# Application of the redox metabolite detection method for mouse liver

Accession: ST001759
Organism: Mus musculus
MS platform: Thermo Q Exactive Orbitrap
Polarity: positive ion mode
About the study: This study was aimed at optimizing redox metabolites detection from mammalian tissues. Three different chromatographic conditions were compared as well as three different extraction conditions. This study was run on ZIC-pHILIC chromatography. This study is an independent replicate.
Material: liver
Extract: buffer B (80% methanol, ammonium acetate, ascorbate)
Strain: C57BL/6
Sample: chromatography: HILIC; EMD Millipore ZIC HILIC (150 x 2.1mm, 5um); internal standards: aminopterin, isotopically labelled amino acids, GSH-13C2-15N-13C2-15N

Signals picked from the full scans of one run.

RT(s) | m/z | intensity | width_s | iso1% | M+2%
714 | 556.137 | 4.1e4 | 13 | - | -
714 | 240.957 | 3.2e4 | 22 | - | -
714 | 299.014 | 3.0e4 | 11 | - | -
714 | 218.975 | 2.7e4 | 9 | - | -
714 | 108.044 | 2.3e4 | 31 | - | -
714 | 512.416 | 2.3e4 | 11 | - | -
714 | 223.945 | 2.3e4 | 9 | - | -
716 | 164.921 | 1.6e5 | 22 | - | -
716 | 142.939 | 1.2e5 | 22 | - | -
716 | 259.021 | 4.0e4 | 20 | - | -
716 | 204.913 | 3.9e4 | 20 | - | -
716 | 260.001 | 3.6e4 | 22 | - | -
716 | 239.922 | 3.4e4 | 15 | - | -
716 | 200.165 | 3.4e4 | 243 | - | -
716 | 186.185 | 3.2e4 | 146 | - | -
716 | 203.007 | 3.2e4 | 61 | - | -
716 | 116.071 | 3.0e4 | 26 | - | -
716 | 183.102 | 3.0e4 | 53 | - | -
716 | 194.175 | 2.5e4 | 13 | - | -
716 | 277.180 | 2.5e4 | 11 | - | -
716 | 115.075 | 2.0e4 | 18 | - | -
718 | 444.031 | 5.8e4 | 35 | - | -
718 | 238.888 | 2.8e4 | 9 | - | -
718 | 100.024 | 2.8e4 | 24 | - | -
718 | 374.063 | 2.6e4 | 39 | - | -
718 | 297.057 | 2.5e4 | 18 | - | -
718 | 521.381 | 2.4e4 | 24 | - | -
718 | 431.384 | 2.3e4 | 9 | - | -
718 | 535.265 | 2.1e4 | 11 | - | -
718 | 127.112 | 1.9e4 | 22 | - | -
720 | 229.235 | 3.5e4 | 114 | - | -
720 | 357.283 | 3.5e4 | 9 | - | -
720 | 180.044 | 2.7e4 | 33 | - | -
720 | 201.087 | 2.7e4 | 39 | - | -
720 | 296.926 | 1.8e4 | 9 | - | -
720 | 220.178 | 1.8e4 | 18 | - | -
723 | 141.066 | 2.6e4 | 31 | - | -
723 | 222.921 | 1.8e4 | 9 | - | -
725 | 220.925 | 4.9e4 | 72 | - | -
725 | 468.389 | 3.2e4 | 35 | - | -
